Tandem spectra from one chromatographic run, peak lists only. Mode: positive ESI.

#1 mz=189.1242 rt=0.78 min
121.974 22
130.093 23
132.099 44
143.115 13
146.971 4
148.899 7
152.949 17
154.962 17
167.990 6
172.040 4
189.126 100

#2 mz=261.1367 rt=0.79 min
132.105 15
197.125 37
198.163 11
206.068 10
206.914 5
232.073 12
243.133 26
257.835 4
261.135 100

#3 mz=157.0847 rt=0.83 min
99.053 5
157.086 100

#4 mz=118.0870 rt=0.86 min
101.061 13
118.088 100

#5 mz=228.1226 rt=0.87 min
143.977 14
183.148 11
186.951 15
187.953 3
228.123 100

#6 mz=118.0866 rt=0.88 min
118.087 100

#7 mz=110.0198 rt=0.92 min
89.502 37
98.515 100
102.035 39
110.021 99

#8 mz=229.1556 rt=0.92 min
118.087 15
124.983 15
128.946 15
135.980 13
145.931 16
186.115 15
195.955 17
204.953 21
229.153 100

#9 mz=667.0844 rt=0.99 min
204.979 7
227.926 8
268.922 8
334.927 12
353.173 6
370.870 8
393.978 7
455.984 10
475.998 8
558.012 9
601.752 7
622.027 100
623.033 20
623.952 7

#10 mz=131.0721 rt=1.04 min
112.072 10
113.062 100
122.969 22
131.071 83

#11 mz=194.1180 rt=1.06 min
155.977 6
182.100 5
194.119 100

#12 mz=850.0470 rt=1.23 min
320.833 17
451.939 15
469.943 11
477.886 15
523.966 18
535.136 16
563.947 16
564.001 14
688.398 21
748.956 17
808.010 100
808.125 19
809.991 12
850.035 16

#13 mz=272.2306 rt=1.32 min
114.093 26
119.943 6
149.067 5
227.182 100
228.180 17
231.001 26

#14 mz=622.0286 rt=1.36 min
206.076 3
228.910 5
232.930 5
269.940 5
270.002 3
288.936 5
331.966 9
393.986 4
416.001 7
457.987 3
477.989 8
540.007 11
558.025 5
622.030 100

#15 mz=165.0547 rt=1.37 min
147.117 15
165.056 100

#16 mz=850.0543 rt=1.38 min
164.916 13
245.936 16
250.057 21
309.839 5
348.079 18
419.070 15
494.857 14
523.893 12
556.591 8
564.962 15
582.646 14
582.999 14
675.993 14
808.004 100

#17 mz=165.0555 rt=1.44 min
105.036 18
165.055 100

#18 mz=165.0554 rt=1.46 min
137.098 23
165.056 100

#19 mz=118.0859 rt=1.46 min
89.072 18
90.437 4
118.087 100

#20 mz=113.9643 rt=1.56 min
113.027 19
113.964 17
114.028 29
114.093 100

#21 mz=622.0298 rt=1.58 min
210.052 4
228.119 4
244.930 4
267.938 4
309.948 4
331.959 4
351.956 5
391.975 4
393.972 4
413.979 6
492.017 4
540.000 10
558.026 7
622.028 100

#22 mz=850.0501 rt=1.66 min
164.954 27
244.067 17
248.926 27
298.965 17
328.846 18
359.942 20
368.984 25
525.017 21
676.010 19
733.828 19
744.930 19
807.994 100
808.111 19
831.996 16

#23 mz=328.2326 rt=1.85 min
166.107 8
183.153 21
207.121 15
247.117 16
248.144 20
263.847 25
267.269 6
269.874 10
283.174 100
294.169 14
310.200 9

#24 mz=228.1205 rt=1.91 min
186.961 11
228.122 100

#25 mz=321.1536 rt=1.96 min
171.072 11
201.240 4
261.133 3
276.099 14
303.139 73
303.305 13
304.144 20
319.133 15
321.151 100

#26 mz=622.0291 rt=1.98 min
221.073 3
246.925 3
290.144 3
350.175 3
353.950 3
393.972 5
455.990 4
467.005 3
476.007 4
477.985 11
539.998 5
553.574 3
564.772 4
622.028 100

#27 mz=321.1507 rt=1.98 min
110.070 8
113.139 13
150.139 7
153.038 7
223.110 7
302.112 8
303.139 42
304.106 6
304.153 7
309.142 2
319.135 28
321.150 100

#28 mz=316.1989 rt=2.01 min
87.043 60
88.046 23
103.043 14
133.087 21
149.083 23
175.098 69
217.125 23
227.161 19
259.127 24
263.151 100
264.148 19
281.165 33
283.185 22
297.154 52

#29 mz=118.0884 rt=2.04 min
108.838 5
110.954 14
118.087 100

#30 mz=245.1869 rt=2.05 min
86.099 81
147.114 69
183.105 100
191.036 82
245.190 84

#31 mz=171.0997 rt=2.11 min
131.065 11
171.101 100

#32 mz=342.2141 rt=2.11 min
121.038 33
176.872 15
179.074 39
192.094 44
237.159 29
237.963 7
261.998 36
275.236 30
297.152 100
308.021 38
310.058 23
342.214 47

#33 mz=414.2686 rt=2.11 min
89.063 7
171.077 6
176.131 7
180.110 5
220.148 7
228.120 5
264.178 15
269.138 6
281.105 7
303.183 6
326.200 6
368.199 9
401.060 8
414.271 100

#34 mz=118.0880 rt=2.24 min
117.066 9
118.086 100
118.123 12

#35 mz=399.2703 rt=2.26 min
129.102 19
160.099 40
204.117 29
205.120 40
206.136 30
213.121 18
248.149 60
251.160 17
292.174 45
336.204 15
343.696 20
354.215 100
364.207 16
384.224 20

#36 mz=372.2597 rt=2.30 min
89.063 3
133.088 8
166.087 4
177.115 5
327.201 100
328.204 15
354.210 8
372.259 89

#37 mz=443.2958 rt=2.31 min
115.044 15
116.075 16
136.098 16
157.144 13
160.097 12
204.130 13
220.157 22
248.150 55
265.182 17
337.198 16
380.235 16
398.240 100
399.251 67
427.198 12

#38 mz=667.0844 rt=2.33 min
95.049 18
131.089 19
159.082 20
167.104 17
169.086 28
177.094 20
191.109 17
193.122 16
211.134 16
253.156 18
273.151 18
317.179 15
385.240 20
622.031 100

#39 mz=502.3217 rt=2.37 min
123.081 5
149.092 6
167.070 7
176.129 11
236.875 5
264.180 18
297.167 6
308.210 12
340.984 5
352.236 6
371.172 5
414.887 5
473.309 6
502.325 100

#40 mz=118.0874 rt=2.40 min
118.087 100
118.122 13

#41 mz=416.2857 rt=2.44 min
89.059 2
133.087 8
177.116 4
183.150 2
221.137 2
228.122 3
371.227 54
372.229 10
373.233 3
388.721 2
398.240 9
399.184 2
399.244 2
416.286 100

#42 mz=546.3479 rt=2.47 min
123.081 20
131.090 14
158.115 15
169.097 11
182.079 14
220.160 11
244.096 11
264.198 9
309.206 11
317.172 9
319.190 10
460.877 19
519.281 10
546.353 100

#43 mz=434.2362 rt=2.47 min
139.051 4
200.027 3
228.120 13
228.172 3
230.124 3
241.108 3
328.173 3
337.219 3
358.116 3
372.234 4
407.141 4
419.253 5
432.204 3
434.238 100

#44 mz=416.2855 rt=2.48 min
134.088 2
171.116 2
177.112 5
265.165 2
283.175 2
353.220 2
371.227 50
372.237 7
373.231 2
373.263 2
398.240 25
399.182 5
399.242 5
416.284 100

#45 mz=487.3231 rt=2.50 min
160.097 8
204.125 18
220.157 5
246.145 3
248.150 18
249.148 6
292.177 11
336.204 9
414.269 5
415.269 8
424.247 4
442.265 100
443.274 15
487.330 4

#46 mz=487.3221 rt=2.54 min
129.107 34
134.089 32
171.110 37
188.073 37
218.109 32
278.161 35
281.181 51
442.255 100
442.287 85
443.267 36
472.280 88
473.281 57
481.193 32
484.293 33

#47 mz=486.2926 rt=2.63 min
116.076 11
177.133 10
186.113 13
204.122 34
248.149 48
264.182 23
292.177 67
293.176 10
308.205 14
336.198 29
380.223 19
381.228 9
397.225 10
486.290 100

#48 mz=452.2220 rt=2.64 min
84.080 58
241.037 39
303.235 65
315.055 10
318.185 30
341.244 37
387.234 51
392.195 68
393.131 67
393.209 100
393.681 13
394.216 31
415.936 33
426.232 21

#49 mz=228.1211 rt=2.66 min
109.105 21
113.962 15
145.927 17
186.962 20
228.118 100

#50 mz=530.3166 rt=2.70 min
116.076 6
160.098 8
204.124 21
220.162 6
248.148 29
292.177 33
293.179 5
308.202 6
336.204 30
380.230 11
424.257 10
486.293 7
502.323 11
530.318 100

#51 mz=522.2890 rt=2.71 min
143.070 5
156.077 5
194.082 7
217.107 13
300.139 5
335.127 6
400.687 6
455.235 6
519.314 10
519.800 6
520.278 7
520.314 9
520.353 5
522.288 100

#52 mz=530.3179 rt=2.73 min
168.084 8
204.125 15
248.149 12
264.178 12
292.178 35
336.205 17
346.713 9
380.229 9
424.251 8
468.210 8
468.288 8
502.324 13
514.299 8
530.319 100

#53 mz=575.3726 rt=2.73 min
95.089 9
157.105 7
160.096 8
234.128 7
248.150 14
292.177 36
336.198 23
366.219 7
380.226 19
530.317 100
531.316 23
532.328 7
560.326 18
575.371 8

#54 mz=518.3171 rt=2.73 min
103.041 10
133.084 7
177.122 5
235.156 5
306.187 6
315.153 5
435.141 7
447.134 5
473.254 16
500.709 5
501.309 7
511.585 5
516.328 5
518.320 100

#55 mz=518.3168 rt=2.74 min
133.086 42
167.092 12
177.112 12
223.115 14
229.114 14
251.130 20
276.130 13
327.671 12
459.286 13
473.267 14
499.285 18
500.296 25
503.305 42
518.317 100

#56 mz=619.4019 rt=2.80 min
248.154 11
292.175 37
293.173 6
336.201 36
337.211 6
380.226 15
381.237 5
424.260 8
546.354 10
547.363 6
574.342 100
575.346 34
576.339 6
619.407 6

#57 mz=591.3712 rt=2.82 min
231.156 8
248.189 9
249.157 17
266.142 8
292.173 8
336.198 27
350.219 12
380.225 18
424.255 18
574.341 100
575.342 20
576.353 12
588.328 23
588.367 11

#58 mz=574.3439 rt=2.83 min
188.110 65
248.145 59
261.151 68
264.181 53
336.194 82
337.211 85
345.685 81
353.227 67
387.206 100
391.971 56
458.191 88
520.270 82
572.285 68
574.346 89

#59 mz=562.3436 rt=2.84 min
89.057 24
133.086 57
177.116 18
221.138 14
265.166 14
359.125 11
368.197 13
543.303 11
544.318 23
547.331 100
548.329 21
548.370 13
560.338 15
562.346 50

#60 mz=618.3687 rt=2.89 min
213.127 15
240.133 15
290.936 12
290.997 22
292.172 18
371.979 17
380.229 73
396.263 18
424.252 20
475.988 12
537.192 16
558.028 14
590.366 25
618.378 100

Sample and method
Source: Homo sapiens
Instrument: maXis
Preparation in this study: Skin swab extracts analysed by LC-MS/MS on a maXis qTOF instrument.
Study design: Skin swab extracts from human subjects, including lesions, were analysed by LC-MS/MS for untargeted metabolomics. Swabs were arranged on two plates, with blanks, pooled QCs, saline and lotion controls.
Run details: material: skin swab extract
Project: skin swabs
